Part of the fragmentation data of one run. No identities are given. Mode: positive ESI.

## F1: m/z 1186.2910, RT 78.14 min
(1132.2909;1046)
(1134.5391;553)
(1138.3303;568)
(1151.6831;815)
(1152.4420;608)
(1169.4894;10000)
(1170.4735;1599)

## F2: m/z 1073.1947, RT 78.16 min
(225.1721;451)
(850.8836;411)
(1029.3865;505)
(1053.4824;576)
(1054.9504;1636)
(1056.1666;10000)

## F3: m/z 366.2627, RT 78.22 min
(149.0206;508)
(254.2777;482)
(306.1455;735)
(309.0887;10000)
(311.3704;419)
(321.7522;1345)
(331.3749;1273)
(340.1136;3301)
(348.3001;1370)
(349.3280;2054)

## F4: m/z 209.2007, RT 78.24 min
(139.0818;915)
(149.0558;10000)
(167.0455;5259)
(191.0759;8555)

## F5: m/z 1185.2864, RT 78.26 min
(965.4808;1939)
(975.8683;830)
(1101.4840;1279)
(1127.1294;962)
(1132.5363;1219)
(1143.4592;907)
(1150.3563;3411)
(1167.5239;6437)
(1168.4163;10000)
(1183.0999;1449)

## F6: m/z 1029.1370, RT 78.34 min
(490.7280;402)
(783.7990;489)
(983.0671;473)
(998.9779;551)
(1010.6359;2167)
(1011.5044;4121)
(1012.1730;10000)

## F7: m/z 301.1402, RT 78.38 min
(135.0202;252)
(215.8853;269)
(240.2317;1983)
(266.8027;257)
(276.8177;376)
(277.8251;748)
(282.3146;1286)
(283.3172;531)
(296.9785;293)
(301.1405;10000)

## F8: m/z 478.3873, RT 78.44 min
(102.1274;2681)
(103.1307;595)
(167.9933;1434)
(263.8998;612)
(304.9036;2288)
(322.9142;2460)
(360.8380;3582)
(418.8525;479)
(419.8516;10000)

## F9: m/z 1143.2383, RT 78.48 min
(1125.7682;2151)
(1126.4863;10000)

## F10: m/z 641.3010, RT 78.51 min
(267.2590;4805)
(340.0347;3062)
(524.6735;1106)
(583.5471;429)
(621.9976;931)
(623.7071;1785)
(624.3866;10000)

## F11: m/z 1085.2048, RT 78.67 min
(802.5099;1104)
(816.4280;1184)
(948.3911;1390)
(988.0981;1066)
(1026.1848;1010)
(1041.9224;1132)
(1051.2054;2054)
(1068.0298;8101)
(1069.1472;10000)
(1085.2157;8228)

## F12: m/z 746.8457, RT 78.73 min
(746.4962;54)
(746.5632;64)
(746.8462;10000)
(747.1106;51)
(747.1732;52)

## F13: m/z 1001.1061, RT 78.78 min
(750.4962;521)
(965.3107;638)
(983.1313;4004)
(984.2096;10000)

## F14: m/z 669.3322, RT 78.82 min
(277.3393;1276)
(311.3696;641)
(340.0768;1818)
(534.8504;565)
(550.9980;708)
(552.7653;2111)
(609.7794;448)
(650.7192;838)
(652.2939;10000)

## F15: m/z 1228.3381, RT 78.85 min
(1021.6556;619)
(1132.5770;438)
(1145.7369;628)
(1174.1797;519)
(1193.4524;1089)
(1194.5793;793)
(1211.5255;10000)
(1212.5909;1312)

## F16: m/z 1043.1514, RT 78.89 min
(552.6051;781)
(715.6323;778)
(983.8766;403)
(1008.2087;820)
(1009.2045;1112)
(1025.1475;4543)
(1026.2264;10000)
(1034.1464;620)

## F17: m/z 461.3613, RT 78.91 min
(85.1016;3582)
(99.0893;4939)
(141.1207;8257)
(149.0494;1306)
(155.1362;7383)
(289.1122;10000)
(302.1789;840)
(303.2458;7700)
(307.1015;3904)
(321.1381;2708)

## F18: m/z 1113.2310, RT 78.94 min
(267.2960;647)
(295.2237;817)
(605.6340;907)
(733.8371;709)
(987.1840;513)
(992.0257;711)
(1078.2933;1619)
(1094.4883;1239)
(1095.2826;4883)
(1096.1818;10000)

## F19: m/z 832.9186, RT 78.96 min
(124.9993;651)
(184.0730;10000)
(300.3253;4436)
(338.3773;2505)
(832.9193;983)

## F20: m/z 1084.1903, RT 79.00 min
(488.5966;468)
(529.8026;519)
(931.1473;446)
(938.0607;608)
(1025.2882;778)
(1041.2877;756)
(1050.3569;856)
(1065.7220;455)
(1067.4337;3311)
(1068.2675;10000)

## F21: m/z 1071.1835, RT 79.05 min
(1052.0264;959)
(1053.3898;3621)
(1054.2510;10000)

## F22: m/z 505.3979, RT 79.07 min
(123.1109;1289)
(151.1301;1201)
(209.2260;1395)
(373.3873;1184)
(392.6593;2837)
(417.4910;1161)
(447.3080;2932)
(448.3597;1968)
(487.5568;10000)
(488.3748;7725)

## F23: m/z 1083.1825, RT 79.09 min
(693.6555;679)
(743.8889;774)
(932.0554;817)
(971.2482;772)
(1026.3308;1298)
(1047.9655;1808)
(1049.2200;3920)
(1050.1267;1020)
(1066.2899;5026)
(1067.2609;10000)

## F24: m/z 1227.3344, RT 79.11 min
(449.8824;746)
(736.7260;1039)
(877.8500;934)
(946.0967;752)
(1043.9735;1112)
(1107.3911;952)
(1174.5656;954)
(1192.3223;3553)
(1209.4098;4949)
(1210.3291;10000)

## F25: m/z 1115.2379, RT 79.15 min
(356.4231;1443)
(474.5697;407)
(722.0046;419)
(830.7706;566)
(958.4733;468)
(1005.9642;440)
(1027.2935;435)
(1079.5797;409)
(1097.0864;5425)
(1098.2832;10000)

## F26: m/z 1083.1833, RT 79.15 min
(123.1165;753)
(152.0725;633)
(255.8390;640)
(297.8562;638)
(428.7729;630)
(479.3526;659)
(735.7069;582)
(825.9413;627)
(994.7740;739)
(1083.1890;10000)

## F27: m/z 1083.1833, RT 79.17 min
(686.7238;458)
(710.4977;432)
(873.1195;543)
(981.5585;420)
(985.4914;645)
(1023.5059;539)
(1048.2692;3341)
(1065.2191;5329)
(1066.2275;10000)
(1067.1179;439)

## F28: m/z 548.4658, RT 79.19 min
(179.1428;934)
(247.1049;1116)
(418.9201;920)
(457.3954;784)
(471.1669;779)
(488.6982;1165)
(489.4401;3718)
(490.4361;10000)
(530.5413;7561)
(531.3301;5585)

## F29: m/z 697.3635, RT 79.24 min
(311.3592;1199)
(312.3469;426)
(323.3569;6763)
(339.9955;2327)
(552.7527;806)
(580.8008;3250)
(639.6279;580)
(678.8036;2084)
(680.2535;10000)

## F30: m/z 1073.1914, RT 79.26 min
(337.2339;888)
(398.4327;744)
(865.7706;797)
(1016.9407;1008)
(1029.0504;897)
(1034.3801;983)
(1036.3044;1312)
(1053.2915;903)
(1055.3290;4644)
(1056.3440;10000)

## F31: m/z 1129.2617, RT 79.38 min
(649.6973;1248)
(745.8187;1236)
(804.7242;1260)
(861.9677;1387)
(884.8549;1541)
(915.7493;1229)
(1035.2223;2089)
(1067.9342;2208)
(1111.3562;5171)
(1112.2368;10000)

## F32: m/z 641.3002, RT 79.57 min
(249.3099;819)
(267.2021;6367)
(340.0183;3418)
(524.6624;991)
(578.6702;627)
(580.5444;554)
(609.4138;442)
(622.5940;1165)
(623.6618;2625)
(624.3086;10000)

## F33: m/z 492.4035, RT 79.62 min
(270.3008;2773)
(307.2619;1159)
(419.2953;1506)
(432.3614;3499)
(434.3471;5020)
(435.4113;1169)
(436.3552;3413)
(447.3504;4365)
(474.4604;10000)
(475.4252;6392)

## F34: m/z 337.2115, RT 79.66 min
(99.1030;2900)
(225.0858;2019)
(263.1472;1674)
(277.2999;1184)
(289.3554;1324)
(293.1242;3286)
(295.9305;1255)
(301.3644;1288)
(319.3669;10000)
(328.8769;1152)

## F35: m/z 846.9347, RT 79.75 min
(184.0730;1907)
(338.3771;496)
(356.3881;10000)
(590.6588;406)
(846.9343;8774)

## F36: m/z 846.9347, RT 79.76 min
(356.4227;10000)

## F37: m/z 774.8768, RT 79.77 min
(522.5970;83)
(774.8776;10000)

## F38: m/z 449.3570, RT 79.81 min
(85.0750;3794)
(99.0754;2083)
(141.1451;7705)
(142.1164;7637)
(289.1269;4004)
(290.2122;8564)
(291.1957;10000)
(308.2532;2142)
(309.3390;3391)
(431.3628;1541)

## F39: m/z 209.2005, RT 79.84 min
(139.1552;931)
(149.0033;10000)
(166.9738;5469)
(191.0066;8892)

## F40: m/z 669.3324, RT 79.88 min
(283.2858;733)
(295.3066;8638)
(339.9747;3672)
(550.7981;898)
(552.7809;4041)
(611.2631;461)
(651.0392;1909)
(652.2955;10000)

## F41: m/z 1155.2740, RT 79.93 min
(371.2352;4863)
(1000.2853;2976)
(1014.9841;3538)
(1082.2001;2959)
(1096.4268;3979)
(1101.1648;2825)
(1110.3901;2925)
(1126.6051;2673)
(1138.1913;2595)
(1139.4114;10000)

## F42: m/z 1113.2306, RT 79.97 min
(211.2688;787)
(307.3250;686)
(606.7266;464)
(1006.2913;616)
(1076.6962;412)
(1095.3595;6758)
(1096.2780;10000)

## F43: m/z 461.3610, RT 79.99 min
(85.1101;4949)
(99.1099;4512)
(113.1517;509)
(141.1360;9746)
(149.1054;945)
(155.1551;6860)
(289.0984;10000)
(303.1197;9385)
(307.1933;3433)
(321.2549;3196)

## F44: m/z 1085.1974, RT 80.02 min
(633.6777;974)
(746.2060;609)
(803.0528;947)
(968.7154;865)
(1015.1198;591)
(1040.3705;1064)
(1051.3486;1042)
(1057.4376;568)
(1068.4242;8975)
(1069.3682;10000)

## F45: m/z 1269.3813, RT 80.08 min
(739.8685;1012)
(830.7333;689)
(846.0171;767)
(938.2042;861)
(996.0139;1038)
(1216.6072;2184)
(1234.6351;2175)
(1251.4791;3855)
(1252.5122;10000)
(1266.4941;998)

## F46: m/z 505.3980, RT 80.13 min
(376.6750;1692)
(380.4536;1761)
(420.9983;2055)
(423.4711;2937)
(445.2821;2194)
(447.3612;2317)
(459.4484;1748)
(487.4119;10000)
(488.4690;6302)
(496.9737;9289)

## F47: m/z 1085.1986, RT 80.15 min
(356.6505;515)
(545.7380;524)
(602.6308;450)
(685.6284;724)
(832.6375;991)
(1047.3317;732)
(1050.4069;629)
(1053.1807;829)
(1067.4443;5610)
(1068.4188;10000)

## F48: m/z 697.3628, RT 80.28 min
(305.2895;1719)
(312.3225;621)
(323.2793;10000)
(340.0525;2815)
(552.9576;497)
(566.6716;579)
(580.7720;2729)
(678.7142;726)
(679.7847;4563)
(680.4315;6611)

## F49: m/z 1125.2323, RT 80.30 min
(1007.7121;642)
(1038.0925;1174)
(1039.2858;700)
(1080.5753;661)
(1089.2948;934)
(1090.1766;3437)
(1091.1611;735)
(1107.2269;6108)
(1108.2782;10000)
(1108.8998;711)

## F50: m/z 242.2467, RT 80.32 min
(181.9796;6221)
(183.0613;2278)
(184.1625;10000)
(200.1339;1606)
(224.2164;1993)
(225.2751;1187)

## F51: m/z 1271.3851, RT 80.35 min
(1218.5763;928)
(1222.4452;889)
(1235.6251;799)
(1236.5496;848)
(1253.4022;10000)
(1254.4061;8989)
(1262.2971;680)
(1263.3052;1030)
(1269.3690;834)
(1271.3773;6113)

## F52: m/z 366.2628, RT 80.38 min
(291.2114;859)
(307.9766;1252)
(309.0218;10000)
(321.3391;948)
(322.3877;918)
(324.6799;890)
(340.1889;3311)
(348.3568;4546)
(349.3680;1202)
(366.2678;4973)

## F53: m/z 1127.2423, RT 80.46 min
(651.4132;1478)
(662.9983;1789)
(768.3450;2096)
(1047.6932;1368)
(1067.3026;2523)
(1081.5214;1282)
(1091.3485;2717)
(1092.3853;7011)
(1109.4927;7015)
(1110.3281;10000)

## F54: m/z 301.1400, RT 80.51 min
(113.0148;1248)
(187.2331;588)
(222.1088;839)
(240.2789;7765)
(241.1144;871)
(255.2391;1542)
(269.2118;975)
(272.0646;1215)
(283.2201;10000)
(284.3327;2040)

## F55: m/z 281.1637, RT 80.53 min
(91.8673;1115)
(134.9931;1224)
(149.0227;7632)
(150.0264;10000)
(151.0279;8862)
(215.2202;1242)
(236.7669;1364)
(241.9875;2146)
(246.2297;2039)
(258.9077;1208)

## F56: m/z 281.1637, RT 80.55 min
(149.0919;1003)
(150.1409;801)
(151.0596;1759)
(205.0921;1654)
(206.1045;4968)
(207.1136;10000)
(263.2429;1398)
(264.2132;625)

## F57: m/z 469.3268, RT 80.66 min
(171.1324;3134)
(329.2451;10000)
(330.2522;2237)
(409.4057;2729)
(410.2774;1945)
(434.5305;1953)
(450.5362;1659)
(451.6780;7075)
(452.4891;8302)

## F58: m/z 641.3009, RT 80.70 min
(267.2904;3894)
(340.0952;1761)
(524.6971;503)
(581.7512;465)
(622.9688;670)
(624.2183;10000)

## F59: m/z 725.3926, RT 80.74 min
(333.3874;1494)
(340.0984;1863)
(351.4213;5386)
(361.3592;1582)
(364.4480;2605)
(608.8253;10000)
(627.7159;1534)
(666.6971;2737)
(707.7558;3472)
(708.4594;4985)

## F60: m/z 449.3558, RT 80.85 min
(141.1189;10000)
(142.1766;5664)
(149.0801;942)
(289.2573;3523)
(290.2248;6201)
(291.1830;7681)
(308.2575;2174)
(309.1481;3181)
(431.3694;1324)
(432.3938;707)

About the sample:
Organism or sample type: Homo sapiens
Instrument: LTQ Orbitrap Velos
Time: 0 h
Material: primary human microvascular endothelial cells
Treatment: mock infection
Method: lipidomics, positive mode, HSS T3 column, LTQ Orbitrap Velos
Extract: MPLEx chloroform phase (lipids)
Project: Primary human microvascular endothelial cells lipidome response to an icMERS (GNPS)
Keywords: omics, lipidomics, MERS-CoV
Repository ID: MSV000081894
